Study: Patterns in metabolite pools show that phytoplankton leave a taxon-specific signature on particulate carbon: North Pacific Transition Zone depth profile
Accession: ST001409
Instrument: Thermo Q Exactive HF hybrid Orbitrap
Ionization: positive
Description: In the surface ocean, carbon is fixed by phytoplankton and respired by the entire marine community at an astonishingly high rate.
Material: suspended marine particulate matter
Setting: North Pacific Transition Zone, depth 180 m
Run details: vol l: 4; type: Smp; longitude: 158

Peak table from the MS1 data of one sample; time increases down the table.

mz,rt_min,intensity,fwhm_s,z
602.090,12.22,4.3e4,13,-
374.040,12.22,3.5e4,8,-
246.156,12.22,3.0e4,9,-
113.060,12.22,2.5e4,10,-
608.108,12.23,9.2e4,13,-
405.200,12.23,8.7e4,51,-
454.978,12.23,8.2e4,12,-
559.159,12.23,7.7e4,11,-
642.121,12.23,6.8e4,10,-
136.062,12.23,5.2e4,44,-
278.211,12.23,4.6e4,121,-
563.146,12.23,3.7e4,10,-
587.129,12.23,3.1e4,12,-
152.071,12.23,2.7e4,103,-
442.869,12.23,2.5e4,31,-
213.094,12.25,8.7e4,13,-
749.068,12.25,3.0e4,6,-
144.113,12.25,2.9e4,21,-
154.086,12.25,2.6e4,44,-
431.033,12.26,1.1e5,12,-
230.140,12.26,6.6e4,175,-
727.086,12.26,6.4e4,8,-
430.995,12.26,5.5e4,11,-
370.053,12.26,5.3e4,10,-
453.015,12.26,4.7e4,10,-
474.997,12.26,2.9e4,9,-
473.056,12.26,2.8e4,6,-
666.065,12.26,2.5e4,8,-
586.126,12.28,1.5e5,12,-
432.029,12.28,1.3e5,12,1
176.103,12.28,1.2e5,9,-
159.076,12.28,9.5e4,10,-
705.104,12.28,5.9e4,8,-
135.067,12.28,4.2e4,118,-
391.012,12.28,4.1e4,6,-
419.001,12.28,4.1e4,12,-
448.961,12.28,4.0e4,11,-
142.050,12.28,3.3e4,7,-
412.994,12.28,2.7e4,6,-
392.034,12.28,2.7e4,10,-
206.103,12.28,2.5e4,16,-
198.085,12.28,2.4e4,5,-
170.129,12.28,2.4e4,7,-
209.987,12.31,3.5e4,51,-
195.113,12.31,3.0e4,45,-
149.071,12.31,2.5e4,56,-
91.030,12.33,3.3e4,240,-
269.125,12.34,3.8e4,121,-
399.144,12.34,3.8e4,19,-
91.095,12.34,2.9e4,219,-
144.928,12.34,2.8e4,7,-
261.121,12.34,2.5e4,7,-
272.970,12.36,1.5e5,169,-
313.996,12.36,8.4e4,166,-
285.145,12.36,5.0e4,12,-
327.045,12.36,4.3e4,46,-
140.903,12.36,3.0e4,12,-
407.953,12.36,2.5e4,10,-
181.048,12.37,2.6e4,37,-
337.983,12.37,2.6e4,6,-
144.077,12.37,2.5e4,33,-
206.103,12.37,2.4e4,19,-
444.867,12.37,2.4e4,7,-
220.888,12.39,2.7e4,13,-
256.059,12.39,2.5e4,13,-
343.978,12.40,3.6e4,43,-
166.086,12.44,3.9e4,198,-
236.113,12.44,3.5e4,15,-
174.113,12.44,3.1e4,21,-
220.133,12.44,2.7e4,20,-
190.050,12.45,4.3e4,124,-
308.116,12.45,3.7e4,6,-
132.066,12.45,3.0e4,57,-
176.082,12.47,3.0e4,146,-
229.118,12.47,3.0e4,7,-
124.112,12.47,2.7e4,27,-
365.106,12.48,4.1e4,14,-
371.187,12.50,1.2e5,11,-
214.006,12.50,7.8e4,12,-
257.151,12.50,7.6e4,104,-
365.207,12.50,7.0e4,123,-
249.016,12.50,4.7e4,10,-
482.091,12.50,3.5e4,12,-
227.526,12.50,2.8e4,65,-
96.958,12.50,2.7e4,55,-
355.043,12.50,2.6e4,4,-
566.252,12.50,2.6e4,6,-
196.144,12.50,2.4e4,8,-
171.076,12.51,1.5e5,8,-
731.303,12.51,1.1e5,8,-
546.181,12.51,9.1e4,8,-
193.134,12.51,7.1e4,214,-
268.060,12.51,5.4e4,9,-
398.041,12.51,5.0e4,9,-
487.046,12.51,4.9e4,12,-
562.146,12.51,4.6e4,6,-
315.158,12.51,3.4e4,12,-
138.091,12.51,3.4e4,227,-
433.103,12.51,3.0e4,11,-
502.217,12.53,1.0e5,7,-
393.120,12.53,9.8e4,9,-
587.228,12.53,6.8e4,9,-
403.112,12.53,6.6e4,10,-
227.034,12.53,6.4e4,9,-
789.261,12.53,6.1e4,7,-
540.164,12.53,5.9e4,7,-
359.148,12.53,5.8e4,9,-
726.348,12.53,4.6e4,7,-
151.050,12.53,4.6e4,45,-
399.128,12.53,4.2e4,13,-
134.071,12.53,4.0e4,131,-
730.298,12.53,3.6e4,6,-
240.143,12.53,3.3e4,82,-
284.993,12.53,3.1e4,9,-
97.065,12.53,3.0e4,210,-
375.139,12.53,2.5e4,6,-
142.086,12.54,7.2e4,150,-
160.097,12.54,6.6e4,210,-
165.102,12.54,4.4e4,130,-
568.163,12.54,3.3e4,6,-
284.295,12.54,3.3e4,117,-
470.114,12.54,3.2e4,8,-
271.965,12.54,2.4e4,10,-
339.345,12.56,9.4e4,360,-
112.051,12.56,9.0e4,211,-
437.101,12.56,8.9e4,13,-
92.071,12.56,8.2e4,210,-
434.137,12.56,6.7e4,10,-
148.106,12.56,6.6e4,141,-
379.150,12.56,5.0e4,12,-
646.192,12.56,4.9e4,13,-
434.101,12.56,4.6e4,13,-
461.129,12.56,3.7e4,12,-
489.043,12.56,3.4e4,13,-
171.102,12.56,2.7e4,5,-
484.088,12.56,2.5e4,9,-
199.169,12.56,2.5e4,9,-
355.368,12.56,2.4e4,22,-
202.108,12.57,6.3e4,11,-
493.064,12.57,4.8e4,17,-
107.061,12.57,3.9e4,144,-
495.060,12.57,3.3e4,14,-
279.019,12.57,3.0e4,63,-
175.083,12.59,8.5e4,9,-
227.139,12.59,3.1e4,108,-
166.050,12.60,3.5e4,113,-
164.082,12.62,4.0e4,186,-
251.985,12.62,3.3e4,127,-
122.071,12.64,1.6e5,7,-
127.087,12.64,1.4e5,5,-
143.082,12.64,1.2e5,134,-
154.097,12.64,1.2e5,5,-
162.076,12.64,1.2e5,8,-
168.113,12.64,1.1e5,5,-
152.082,12.64,1.1e5,212,-
138.103,12.64,1.1e5,5,-
151.098,12.64,9.8e4,5,-
167.093,12.64,9.6e4,34,-
280.264,12.64,8.9e4,213,-
138.066,12.64,8.8e4,61,-
99.092,12.64,8.5e4,6,-
167.154,12.64,8.3e4,4,-
139.087,12.64,8.0e4,150,-
150.103,12.64,7.8e4,7,-
125.090,12.64,7.4e4,163,-
127.050,12.64,7.3e4,85,-
210.160,12.64,7.2e4,217,-
163.098,12.64,7.0e4,137,-
228.196,12.64,7.0e4,213,-
140.118,12.64,7.0e4,76,-
149.082,12.64,7.0e4,221,-
123.092,12.64,6.3e4,225,-
139.098,12.64,6.2e4,5,-
127.062,12.64,6.1e4,31,-
168.077,12.64,5.9e4,147,-
266.223,12.64,5.7e4,127,-
210.087,12.64,5.6e4,209,-
187.144,12.64,5.3e4,176,-
170.092,12.64,5.3e4,7,-
157.097,12.64,5.3e4,10,-
180.113,12.64,5.2e4,56,-
181.108,12.64,5.1e4,17,-
141.102,12.64,5.0e4,5,-
155.082,12.64,4.8e4,23,-
353.207,12.64,4.6e4,171,-
153.139,12.64,4.6e4,17,-
155.118,12.64,4.4e4,7,-
179.093,12.64,4.3e4,19,-
182.129,12.64,4.2e4,16,-
178.098,12.64,4.0e4,114,-
315.301,12.64,3.9e4,130,-
175.098,12.64,3.6e4,136,-
137.107,12.64,3.4e4,20,-
222.149,12.64,3.4e4,146,-
108.056,12.64,3.4e4,33,-
243.207,12.64,3.4e4,85,-
114.055,12.64,3.1e4,122,-
182.093,12.64,3.1e4,35,-
177.113,12.64,3.0e4,112,-
257.165,12.64,2.9e4,12,-
